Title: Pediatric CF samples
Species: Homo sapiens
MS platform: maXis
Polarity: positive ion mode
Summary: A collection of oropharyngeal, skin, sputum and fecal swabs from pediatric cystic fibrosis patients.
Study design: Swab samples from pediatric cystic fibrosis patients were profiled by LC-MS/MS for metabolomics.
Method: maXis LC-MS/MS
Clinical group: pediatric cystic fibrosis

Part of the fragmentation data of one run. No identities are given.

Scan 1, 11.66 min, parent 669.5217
[669.5211,810]
[667.5734,278]
[667.5099,137]
[666.5720,999]
[665.5580,217]
[648.1165,93]
[600.4601,169]
[599.4653,348]
[387.2588,134]
[385.2342,245]
[365.1317,90]
[345.2069,88]
[343.2184,459]
[309.2750,87]
[283.2642,99]
[243.1257,112]
[241.1946,101]
[225.1113,84]
[198.1535,89]
[184.1038,83]
[183.0999,116]
[177.1591,86]

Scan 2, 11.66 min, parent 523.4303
[523.4316,999]
[521.4067,66]
[520.4788,84]
[417.0465,57]
[383.3214,53]
[381.3350,93]
[379.1389,66]
[337.0988,67]
[312.2849,55]
[298.3413,61]
[270.3282,53]
[270.2562,76]
[252.8830,64]
[184.8855,74]
[181.0846,94]
[135.1208,100]
[120.9863,77]
[90.9769,98]
[80.9489,67]

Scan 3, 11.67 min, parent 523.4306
[523.4305,999]
[521.5193,35]
[521.3762,50]
[485.4021,34]
[462.3564,35]
[370.3229,35]
[365.1272,44]
[281.1370,37]
[279.2292,39]
[240.1789,41]
[230.2005,46]
[227.2058,59]
[216.9247,34]
[206.1317,45]
[189.1243,31]
[177.1156,41]
[162.1409,39]
[154.1260,39]
[147.9986,42]

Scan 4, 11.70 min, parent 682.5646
[682.5653,550]
[680.5486,65]
[679.5520,99]
[679.5005,25]
[401.2268,85]
[368.1462,26]
[367.1411,80]
[366.1380,536]
[365.1352,999]
[362.2423,22]
[361.2384,83]
[339.1138,31]
[338.1076,225]
[337.1028,526]
[284.2642,23]
[261.1422,29]
[256.2314,22]
[227.1961,42]
[183.0998,25]
[151.1084,32]
[141.0919,21]
[139.0763,30]

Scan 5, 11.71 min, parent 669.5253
[669.5271,890]
[667.5638,684]
[666.5731,999]
[665.5574,313]
[648.4392,132]
[599.4710,134]
[470.3470,97]
[415.2741,107]
[411.3558,98]
[385.2324,222]
[384.2979,101]
[365.1317,327]
[343.2267,148]
[325.1978,119]
[309.2734,191]
[307.2608,137]
[297.2592,112]
[235.1277,97]
[229.2060,212]
[227.1886,101]
[178.1363,99]
[133.0865,105]

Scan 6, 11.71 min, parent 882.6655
[882.6559,999]
[880.6895,171]
[879.6386,137]
[878.7387,63]
[600.4890,59]
[595.5231,57]
[569.4042,61]
[567.4298,79]
[496.3226,66]
[427.2911,66]
[365.1255,88]
[329.2108,57]
[319.2249,65]
[315.2871,58]
[313.1556,67]
[311.2975,83]
[309.1880,86]
[227.9468,58]
[226.9541,103]
[208.1010,76]
[179.1394,83]
[151.1196,64]

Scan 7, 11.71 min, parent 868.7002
[868.7079,371]
[866.7358,197]
[866.6765,519]
[865.6892,161]
[864.6335,132]
[734.6196,73]
[674.5709,95]
[575.3539,91]
[529.4249,103]
[515.3708,84]
[471.3454,84]
[443.3283,84]
[434.2154,87]
[423.2053,85]
[374.2667,90]
[337.1129,170]
[307.2447,74]
[283.2582,191]
[256.2350,178]
[255.2308,999]
[177.1096,122]
[176.0802,72]

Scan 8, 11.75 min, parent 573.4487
[558.4702,35]
[365.1319,66]
[338.1069,42]
[337.1124,61]
[291.1886,50]
[284.2689,95]
[283.2642,661]
[269.2427,45]
[262.1479,41]
[261.1439,42]
[261.1093,81]
[255.2197,74]
[234.1180,45]
[233.1133,431]
[228.2020,58]
[227.2802,38]
[227.2003,999]
[161.0208,36]
[152.1061,44]
[151.0950,42]
[149.1279,40]
[109.1003,38]

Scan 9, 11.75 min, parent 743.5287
[741.5850,306]
[741.5279,244]
[740.5964,228]
[739.5907,108]
[738.5067,176]
[679.4594,109]
[676.5813,220]
[563.3780,103]
[505.3390,130]
[462.3676,125]
[447.3034,99]
[408.2619,121]
[365.1509,111]
[337.1563,100]
[337.1031,999]
[313.1941,95]
[309.2866,112]
[233.1751,281]
[175.1309,160]
[159.1408,124]
[117.0914,123]
[115.0776,136]

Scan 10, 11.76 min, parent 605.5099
[605.5096,999]
[603.4691,364]
[603.4025,90]
[603.0036,91]
[584.5235,87]
[429.2841,72]
[366.1380,72]
[365.1383,178]
[364.2307,85]
[347.3006,74]
[337.1080,73]
[311.2744,75]
[297.2768,75]
[269.2570,114]
[251.1238,85]
[179.1424,73]
[179.0679,91]
[175.0975,73]
[164.9216,69]
[158.9624,72]
[155.1079,70]
[133.0953,112]

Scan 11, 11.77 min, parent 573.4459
[573.4439,159]
[571.4819,32]
[366.1441,54]
[365.1306,42]
[338.1050,47]
[337.1027,103]
[312.3011,33]
[297.2404,34]
[292.1970,44]
[291.1928,190]
[284.2688,70]
[283.2622,317]
[269.2468,61]
[261.1427,42]
[261.1103,95]
[255.2363,36]
[251.1245,38]
[233.1171,284]
[228.2003,34]
[227.1992,999]
[141.1252,34]
[109.1017,39]

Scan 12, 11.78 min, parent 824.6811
[824.6711,174]
[822.6884,76]
[822.6470,85]
[822.5792,86]
[821.6078,74]
[808.6917,117]
[705.5556,93]
[599.4970,104]
[439.2904,81]
[412.3678,128]
[411.3693,94]
[365.1293,89]
[337.0980,148]
[315.2916,92]
[311.2220,89]
[297.2787,116]
[283.2597,256]
[255.2291,999]
[227.1571,105]
[139.1060,84]
[133.0865,77]
[127.1083,85]

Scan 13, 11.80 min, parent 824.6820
[824.6867,216]
[822.6679,86]
[821.7064,58]
[736.7985,72]
[692.5719,76]
[429.3769,60]
[357.2361,59]
[347.2227,67]
[337.1057,62]
[299.2601,59]
[283.2693,135]
[256.2349,141]
[255.2296,999]
[241.2003,64]
[207.1352,61]
[201.2475,62]
[199.1405,64]
[187.1507,58]
[179.1169,62]
[167.1115,64]
[147.1133,86]
[133.0898,62]

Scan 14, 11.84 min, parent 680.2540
[367.1430,21]
[366.1370,234]
[365.1351,999]
[339.1151,23]
[338.1050,72]
[337.1032,435]
[285.2626,24]
[284.2682,31]
[283.2630,82]
[255.2357,25]

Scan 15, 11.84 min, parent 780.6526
[780.6606,312]
[778.6669,102]
[778.5961,194]
[778.5547,118]
[777.6350,105]
[777.5554,123]
[429.0786,68]
[425.2844,89]
[387.3098,68]
[313.2824,71]
[297.2741,360]
[293.2221,68]
[284.2626,185]
[283.2624,590]
[257.2402,108]
[256.2361,282]
[255.2307,999]
[230.1956,83]
[221.1349,80]
[137.0646,81]
[133.1012,89]
[111.0419,92]

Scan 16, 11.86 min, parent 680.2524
[677.6111,20]
[367.1419,34]
[366.1365,263]
[365.1340,999]
[338.1041,92]
[337.1028,470]
[284.2635,41]
[283.2607,61]
[255.2292,24]
[227.1978,31]

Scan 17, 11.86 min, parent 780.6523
[780.6553,251]
[778.6608,73]
[778.5778,70]
[777.6496,87]
[507.6598,67]
[498.3459,63]
[485.3515,63]
[387.3051,78]
[367.2141,57]
[337.0973,58]
[299.2581,61]
[298.2794,69]
[297.2798,133]
[284.2717,76]
[283.2615,322]
[269.2222,59]
[256.2326,244]
[255.2321,999]
[249.1539,69]
[210.1603,72]
[121.1019,96]
[112.1213,61]

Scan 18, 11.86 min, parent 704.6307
[704.6329,33]
[702.5542,35]
[701.5530,30]
[431.2801,20]
[366.1328,71]
[365.1862,32]
[365.1344,999]
[361.2293,21]
[353.3016,21]
[312.2968,93]
[311.2917,241]
[311.2259,21]
[310.2790,62]
[309.2735,361]
[226.9504,32]

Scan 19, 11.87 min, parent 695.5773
[695.5743,999]
[693.6479,98]
[693.5851,258]
[693.5270,238]
[692.5857,293]
[641.4391,104]
[632.4694,124]
[612.9172,142]
[385.2014,113]
[337.1050,127]
[325.3602,132]
[294.2400,101]
[284.2648,134]
[283.2604,170]
[261.1822,109]
[227.1991,122]
[217.0407,105]
[213.1884,97]
[209.1152,120]
[153.0865,98]
[131.0761,106]
[125.1297,88]

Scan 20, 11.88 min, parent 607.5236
[607.5245,999]
[605.5096,664]
[591.4487,62]
[536.4072,81]
[366.1276,67]
[365.1250,79]
[338.1070,79]
[337.1107,65]
[327.1914,72]
[296.1215,86]
[287.0338,70]
[284.2644,66]
[283.2597,71]
[282.2779,75]
[267.1575,61]
[263.1739,66]
[206.0979,75]
[187.1472,68]
[158.9677,61]
[119.0831,71]
[105.0630,88]
[101.0589,61]

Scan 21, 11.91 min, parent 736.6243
[736.6227,398]
[734.6230,173]
[734.5599,218]
[733.5781,188]
[733.5190,87]
[670.9433,104]
[438.2864,109]
[339.3490,83]
[311.2922,85]
[309.2752,87]
[299.1862,83]
[298.2795,126]
[297.2770,466]
[284.2610,131]
[283.2623,429]
[283.1699,89]
[256.2318,188]
[255.2303,999]
[226.9481,85]
[190.1627,99]
[177.1136,178]
[134.0899,83]

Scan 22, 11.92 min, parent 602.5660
[487.3365,49]
[485.2083,46]
[382.3458,53]
[375.2376,55]
[365.1342,89]
[340.3336,47]
[338.0958,62]
[337.0963,45]
[311.2903,209]
[310.2795,95]
[309.2764,320]
[293.1837,65]
[284.2594,158]
[283.2617,999]
[281.2426,44]
[256.2325,45]
[255.2393,54]
[215.1382,43]
[151.1084,48]
[130.0998,45]
[95.0855,42]
[83.0838,53]

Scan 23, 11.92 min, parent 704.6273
[702.5596,31]
[701.5795,36]
[701.5288,55]
[612.0563,30]
[465.3433,22]
[404.2716,20]
[381.2444,23]
[366.1431,134]
[365.1331,999]
[353.2997,21]
[337.1017,21]
[312.2965,31]
[311.2914,185]
[310.2806,81]
[309.2760,239]
[259.1609,23]
[165.0904,34]
[163.0773,23]
[129.1256,21]

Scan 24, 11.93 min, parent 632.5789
[629.4689,29]
[337.1026,36]
[319.1833,110]
[310.2778,25]
[307.2581,24]
[284.2627,162]
[283.2606,999]
[255.2325,32]

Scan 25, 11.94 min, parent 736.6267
[736.6260,123]
[734.5854,109]
[733.6067,81]
[732.5244,56]
[649.3189,49]
[563.3776,47]
[411.3562,77]
[401.3141,57]
[315.2957,49]
[311.2865,62]
[297.2785,125]
[284.2611,70]
[283.2575,219]
[256.2343,92]
[255.2304,999]
[233.1709,55]
[219.1387,47]
[205.1045,57]
[185.1370,50]
[177.1102,68]
[151.1105,77]
[87.0435,97]

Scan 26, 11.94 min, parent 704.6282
[702.5926,20]
[702.5350,44]
[701.5456,37]
[567.4481,23]
[366.1342,88]
[365.2453,21]
[365.1339,999]
[337.1075,27]
[312.2941,46]
[311.2939,228]
[310.2803,66]
[309.2764,172]
[183.2092,20]
[134.0890,26]
[133.0911,31]

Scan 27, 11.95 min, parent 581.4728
[581.4685,999]
[579.6575,308]
[579.4990,344]
[579.4362,100]
[578.6588,593]
[443.3566,54]
[378.2516,49]
[365.1369,47]
[355.2716,52]
[337.1012,52]
[282.3040,51]
[269.1264,59]
[267.1552,104]
[265.2773,67]
[263.2749,48]
[262.2540,50]
[261.1832,68]
[235.1679,58]
[227.2119,52]
[165.1639,81]
[163.1093,55]
[134.0883,68]

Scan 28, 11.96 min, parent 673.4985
[673.4997,469]
[671.5084,273]
[670.5815,89]
[387.2519,112]
[386.2323,139]
[370.3006,91]
[367.3525,89]
[361.3216,90]
[337.1046,235]
[333.1678,401]
[325.2791,110]
[318.2801,104]
[310.2880,91]
[309.2813,87]
[307.2594,167]
[290.9547,91]
[284.2636,140]
[283.2640,999]
[283.2230,103]
[221.1327,87]
[141.1065,95]
[133.0882,139]

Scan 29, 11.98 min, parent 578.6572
[578.6591,976]
[575.5021,110]
[375.0879,59]
[365.1341,145]
[337.1114,211]
[326.3790,69]
[324.1984,59]
[310.3409,61]
[283.2616,101]
[280.2595,60]
[267.1479,58]
[265.1824,58]
[264.1687,65]
[264.0966,61]
[262.2556,121]
[261.1024,68]
[239.0965,65]
[228.2039,110]
[227.2002,999]
[191.1060,64]
[115.0748,99]
[95.0851,79]

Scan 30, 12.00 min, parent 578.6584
[578.6517,999]
[576.4916,165]
[576.4466,87]
[434.3309,90]
[365.1315,100]
[353.2553,172]
[337.1254,84]
[324.1858,72]
[267.1555,82]
[262.2545,127]
[262.1056,89]
[261.1106,173]
[255.2091,82]
[236.1563,92]
[235.1246,78]
[228.2008,149]
[227.2486,97]
[227.2319,85]
[227.1987,765]
[165.1314,77]
[163.0043,88]
[161.1185,113]

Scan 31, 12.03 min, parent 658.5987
[655.5402,121]
[655.4849,37]
[644.5709,38]
[619.4050,38]
[459.3805,41]
[389.2533,37]
[363.1981,47]
[343.2033,44]
[312.2964,147]
[311.2939,703]
[311.2442,37]
[310.2789,352]
[309.2771,999]
[298.2921,40]
[283.2612,40]
[272.2648,38]
[243.1405,44]
[213.1158,42]
[199.1281,41]
[195.1214,102]
[189.1662,39]
[149.1345,49]

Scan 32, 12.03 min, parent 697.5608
[697.5594,836]
[695.5759,999]
[695.5155,140]
[695.2119,66]
[694.6014,89]
[631.4824,69]
[424.3346,69]
[395.3293,62]
[387.2082,62]
[317.2032,95]
[309.2793,180]
[297.1731,61]
[295.0924,79]
[283.2619,255]
[255.2341,82]
[207.1380,67]
[199.1186,77]
[185.1260,66]
[178.0960,71]
[172.1391,66]
[149.1208,64]
[97.1023,64]

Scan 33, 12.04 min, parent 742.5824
[740.6004,738]
[739.6035,999]
[687.6757,212]
[619.4691,188]
[467.2932,212]
[430.2633,172]
[429.2874,176]
[397.3739,174]
[389.2498,164]
[301.2185,176]
[257.2354,195]
[256.2306,284]
[255.2297,245]
[244.1646,219]
[243.2098,162]
[194.1598,160]
[175.1311,172]
[157.0967,202]
[143.1039,160]
[133.0839,171]
[123.1248,185]
[117.0891,261]

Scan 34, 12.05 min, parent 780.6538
[780.6500,223]
[778.6464,63]
[778.5891,80]
[777.6266,35]
[777.5798,91]
[715.5905,30]
[365.1328,57]
[311.2935,45]
[299.2508,37]
[297.2760,73]
[284.2706,52]
[283.2609,63]
[283.1761,35]
[272.2653,43]
[269.2554,45]
[256.2310,131]
[255.2309,999]
[223.1493,30]
[204.0875,36]
[183.2074,58]
[177.1122,65]
[153.0783,29]

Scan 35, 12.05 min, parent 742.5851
[742.5815,999]
[740.6213,413]
[739.6021,657]
[739.1678,104]
[727.6207,118]
[563.3796,131]
[526.3575,157]
[438.2866,108]
[351.7579,156]
[337.1024,128]
[309.2823,210]
[295.2191,112]
[279.2638,107]
[256.2336,113]
[255.2332,196]
[226.9521,116]
[215.2561,124]
[209.1368,119]
[164.9165,106]
[158.9607,112]
[137.1303,104]
[93.0556,108]

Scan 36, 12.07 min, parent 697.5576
[697.5577,999]
[695.5712,489]
[695.4784,59]
[694.5863,55]
[645.5164,49]
[633.0494,78]
[631.4610,118]
[544.3455,49]
[455.1923,51]
[401.2318,101]
[395.3710,52]
[338.9221,54]
[338.1106,56]
[301.1823,72]
[293.1472,50]
[283.2598,146]
[257.2311,70]
[255.2341,78]
[151.1133,63]
[147.1127,58]
[125.1298,64]
[90.9740,52]

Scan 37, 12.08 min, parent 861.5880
[861.5826,67]
[859.7256,131]
[859.6695,71]
[859.6188,69]
[803.7531,54]
[794.5937,88]
[793.6034,541]
[793.5382,66]
[792.5927,999]
[680.6346,71]
[612.4142,80]
[583.3965,88]
[549.4804,76]
[547.4121,99]
[487.3183,88]
[428.8004,65]
[425.3835,70]
[337.1061,150]
[307.1470,56]
[226.9525,71]
[173.1319,109]
[117.0899,86]

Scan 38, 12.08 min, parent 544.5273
[542.5674,63]
[541.4169,50]
[527.3876,50]
[481.4489,52]
[387.2305,54]
[338.1081,54]
[337.1004,247]
[325.2776,54]
[284.2667,214]
[283.2601,999]
[267.1534,69]
[227.1978,62]
[215.1441,49]
[209.0743,84]
[204.1149,73]
[201.0872,80]
[199.1055,55]
[184.9834,77]
[175.1082,59]
[127.0776,86]
[119.0860,69]

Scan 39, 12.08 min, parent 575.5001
[575.5035,625]
[573.4417,220]
[423.3963,195]
[414.1100,164]
[366.1370,337]
[365.1312,255]
[338.1073,222]
[337.1060,999]
[303.1982,150]
[283.2650,299]
[253.1394,233]
[235.1286,195]
[233.1086,210]
[232.9177,235]
[228.2090,162]
[227.1993,920]
[207.0946,199]
[177.1404,235]
[162.1309,206]
[135.0769,143]
[120.0915,247]
[110.0584,177]

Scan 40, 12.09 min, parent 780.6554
[780.6591,125]
[778.6396,105]
[777.6010,74]
[483.2620,48]
[432.3493,41]
[363.2551,58]
[339.3326,40]
[337.1089,54]
[301.0573,42]
[299.2577,50]
[297.2786,103]
[284.2702,55]
[283.2671,106]
[256.2333,257]
[255.2311,999]
[255.1831,40]
[243.0485,45]
[241.2145,60]
[221.1509,40]
[201.1278,49]
[133.0805,42]
[89.0578,48]

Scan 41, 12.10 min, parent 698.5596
[698.5627,999]
[696.9695,132]
[696.5851,632]
[696.5212,143]
[695.5730,619]
[694.5754,112]
[632.5862,102]
[631.4620,176]
[451.3875,100]
[441.3308,124]
[423.3952,95]
[387.2175,140]
[365.1329,92]
[311.2983,187]
[311.1962,120]
[309.2777,204]
[300.2899,90]
[285.2641,105]
[281.2610,90]
[226.9480,198]
[177.0917,121]
[121.1027,178]

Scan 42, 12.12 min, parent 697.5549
[697.5597,999]
[695.5798,304]
[695.5125,47]
[694.5474,62]
[663.6078,31]
[632.4741,76]
[631.4583,117]
[397.2849,30]
[383.2303,62]
[381.2371,39]
[355.2452,38]
[337.1084,34]
[311.2904,57]
[284.2632,33]
[283.2643,95]
[256.2209,34]
[235.2561,34]
[221.2295,30]
[189.1369,31]
[177.1081,31]
[157.0832,44]
[97.0549,31]

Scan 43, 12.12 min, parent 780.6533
[780.6556,191]
[778.6301,40]
[777.6107,45]
[609.4525,41]
[367.2166,48]
[361.2410,43]
[335.3069,33]
[303.2342,33]
[297.2746,63]
[283.2616,144]
[257.2416,30]
[256.2333,74]
[255.2286,999]
[215.1466,38]
[211.1992,32]
[195.1092,32]
[169.1232,31]
[158.9644,49]
[114.1374,43]
[113.1316,32]
[111.1145,37]
[91.0560,37]

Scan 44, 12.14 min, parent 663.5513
[663.5533,999]
[661.5048,51]
[661.4584,45]
[660.5529,22]
[622.4471,22]
[621.4354,32]
[621.3962,26]
[612.9286,27]
[447.2967,53]
[389.2532,66]
[380.2504,31]
[331.2316,25]
[312.2964,85]
[311.2923,222]
[309.2823,35]
[265.1423,23]
[179.1122,24]
[175.1322,33]
[151.1113,34]
[117.0906,45]
[97.0951,23]
[87.0510,37]

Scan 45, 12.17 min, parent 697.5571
[697.5575,999]
[695.6354,81]
[695.5776,290]
[695.4225,54]
[694.5623,53]
[664.6119,46]
[633.5592,47]
[631.4705,160]
[486.1683,53]
[437.3384,52]
[409.2685,49]
[385.2331,52]
[381.1010,63]
[311.3016,52]
[310.1931,58]
[256.2331,64]
[255.2252,87]
[186.1732,56]
[170.1236,62]
[133.1020,48]
[131.0852,61]
[95.0501,55]

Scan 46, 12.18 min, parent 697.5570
[697.5590,999]
[695.5767,450]
[652.1877,41]
[633.5425,31]
[632.4696,100]
[631.4679,158]
[453.3335,30]
[417.2537,58]
[395.9174,36]
[387.2445,74]
[337.1111,33]
[315.1165,33]
[284.2640,29]
[283.2638,64]
[256.2353,74]
[255.2287,113]
[227.1143,28]
[226.9520,42]
[219.0556,31]
[216.9248,34]
[190.0631,28]
[151.1125,31]

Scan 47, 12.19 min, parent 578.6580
[578.6583,999]
[576.5013,323]
[575.5059,252]
[515.9127,55]
[514.1919,57]
[339.1154,76]
[337.1000,135]
[299.3549,96]
[298.3439,93]
[280.2780,84]
[267.1564,52]
[263.1227,59]
[262.2492,290]
[235.1222,58]
[220.2167,57]
[213.9752,51]
[191.0195,57]
[174.1344,94]
[151.1366,93]
[108.0875,52]
[107.0893,64]
[105.0780,55]

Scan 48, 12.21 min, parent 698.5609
[698.5653,999]
[696.5607,404]
[695.5767,505]
[633.4760,136]
[632.5333,77]
[632.4665,172]
[631.4623,439]
[628.5097,129]
[627.4852,85]
[513.3681,79]
[403.2432,77]
[401.2268,125]
[337.0985,96]
[311.2929,108]
[309.2747,228]
[284.2640,80]
[283.2686,225]
[283.2320,100]
[179.1031,75]
[174.1483,99]
[169.0358,85]
[151.1509,82]

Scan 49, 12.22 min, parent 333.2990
[331.2119,32]
[306.1509,35]
[277.1733,36]
[270.2162,37]
[240.2731,51]
[150.0627,307]
[149.9185,31]
[149.0598,999]
[106.0388,126]
[105.0343,531]
[105.0021,32]
[91.0513,61]

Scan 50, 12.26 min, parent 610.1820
[608.5341,130]
[607.5294,477]
[607.4764,154]
[419.9941,133]
[418.9970,143]
[415.0344,139]
[374.0867,134]
[358.0675,141]
[357.0660,261]
[356.0838,124]
[355.0704,999]
[309.2727,466]
[300.0599,178]
[299.0605,545]
[285.0054,386]
[284.2739,137]
[283.0263,122]
[241.0939,203]
[240.1003,151]
[239.0939,355]
[221.0813,136]
[167.0603,188]

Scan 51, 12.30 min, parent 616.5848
[613.4499,33]
[551.3217,38]
[357.0858,41]
[356.0841,44]
[337.0962,28]
[334.2216,43]
[333.2001,82]
[331.2242,39]
[312.3602,29]
[312.3069,50]
[311.2940,433]
[310.2810,426]
[309.2793,999]
[309.2216,30]
[284.2725,43]
[262.2210,30]
[227.1600,28]
[211.0947,40]
[155.1128,34]
[151.0943,32]
[97.0999,63]
[89.0597,45]

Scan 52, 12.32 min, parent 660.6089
[658.5380,126]
[563.3665,92]
[505.3233,81]
[447.2831,80]
[357.1313,93]
[347.2185,77]
[337.1070,77]
[321.1594,78]
[312.2952,343]
[311.2920,794]
[310.2816,269]
[309.2780,999]
[297.2767,78]
[284.2633,127]
[283.2594,142]
[278.2442,82]
[273.1636,108]
[249.1094,80]
[241.1532,85]
[226.9564,71]
[183.2141,68]
[105.0711,126]

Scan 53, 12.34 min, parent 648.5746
[338.1060,103]
[337.1026,999]
[283.2621,52]
[255.2310,200]

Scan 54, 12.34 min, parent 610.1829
[608.5952,271]
[608.5175,669]
[607.5167,999]
[373.0777,220]
[365.1394,226]
[357.0679,237]
[356.0655,373]
[355.0641,775]
[337.1068,533]
[309.2767,853]
[299.0574,326]
[286.0084,220]
[284.2769,215]
[283.2606,242]
[277.1814,187]
[241.0876,176]
[239.1521,184]
[227.9516,175]
[227.0317,166]
[226.9481,207]
[177.1117,207]
[167.0503,202]

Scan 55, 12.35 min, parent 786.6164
[786.6146,999]
[784.6708,232]
[784.6184,515]
[783.6264,480]
[783.5724,289]
[764.8582,196]
[720.5973,313]
[571.5183,190]
[499.2922,232]
[445.2224,236]
[441.3084,184]
[413.3331,182]
[389.1906,208]
[380.3220,172]
[375.9791,153]
[307.1890,163]
[280.2663,155]
[195.1343,210]
[167.0572,164]
[133.0832,160]
[127.1458,224]
[95.0856,157]

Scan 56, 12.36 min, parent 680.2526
[367.1402,33]
[366.1382,246]
[365.1339,999]
[338.1078,94]
[337.1023,483]

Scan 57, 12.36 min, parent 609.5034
[609.5099,999]
[607.5314,354]
[489.0525,47]
[409.2971,60]
[356.0683,82]
[355.0672,62]
[347.2854,44]
[339.1982,57]
[337.0945,67]
[311.2989,42]
[299.0619,75]
[293.1288,45]
[283.7638,60]
[283.2591,108]
[282.0509,43]
[266.2682,45]
[239.0973,69]
[211.0927,52]
[165.1281,47]
[133.0863,53]
[119.0840,51]
[97.0981,49]

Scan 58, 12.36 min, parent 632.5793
[630.4726,56]
[612.5190,54]
[583.1014,48]
[554.4979,41]
[467.2975,43]
[411.3675,42]
[351.2159,41]
[345.2324,56]
[337.1074,52]
[321.1054,42]
[319.1966,50]
[310.2882,73]
[309.2777,60]
[284.2628,345]
[283.2605,999]
[268.2120,45]
[263.0896,41]
[255.2302,332]
[233.0746,268]
[227.1991,259]
[226.9536,75]
[109.0928,43]

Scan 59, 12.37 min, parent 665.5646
[665.5700,999]
[663.5549,581]
[663.4564,75]
[662.5231,50]
[641.9442,67]
[615.4916,66]
[585.3712,51]
[563.3716,143]
[527.1742,52]
[496.3256,52]
[467.3023,51]
[464.3519,53]
[447.2935,74]
[397.2814,51]
[389.2501,85]
[365.1270,70]
[323.1660,79]
[226.9480,101]
[175.0430,60]
[153.0881,54]
[136.0841,63]
[118.0985,63]

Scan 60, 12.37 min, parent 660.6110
[658.5566,55]
[658.5014,64]
[657.5102,83]
[459.3650,70]
[352.3025,58]
[338.1001,58]
[337.1096,90]
[328.1911,58]
[318.1771,73]
[317.1693,73]
[312.3000,99]
[311.2947,999]
[310.2810,133]
[309.2800,849]
[283.2620,110]
[250.1125,81]
[240.2433,50]
[226.9523,70]
[215.1873,64]
[189.1596,51]
[165.1288,74]
[135.0013,58]

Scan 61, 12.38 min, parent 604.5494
[602.5161,58]
[365.1276,67]
[347.2581,49]
[338.1053,40]
[337.1082,41]
[319.1734,46]
[297.2840,64]
[294.2133,45]
[284.2665,80]
[283.2616,350]
[257.2316,47]
[256.2780,46]
[256.2495,47]
[255.2292,999]
[243.1031,54]
[238.9461,40]
[227.2308,47]
[227.2023,57]
[226.9472,65]
[225.0696,41]
[110.0678,52]
[109.0641,54]

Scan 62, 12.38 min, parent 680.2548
[367.1419,39]
[366.1380,238]
[365.1347,999]
[338.1068,77]
[337.1034,430]

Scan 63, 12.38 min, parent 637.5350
[637.5381,999]
[635.5175,110]
[634.5482,55]
[377.2127,43]
[366.1415,48]
[365.1299,53]
[337.0996,60]
[327.0965,42]
[326.1993,43]
[325.2900,38]
[311.3007,51]
[285.2690,43]
[284.2666,80]
[283.2654,166]
[256.2350,47]
[255.2313,395]
[228.9565,44]
[227.1982,157]
[226.9488,87]
[153.1247,78]
[149.1293,73]
[133.0822,41]
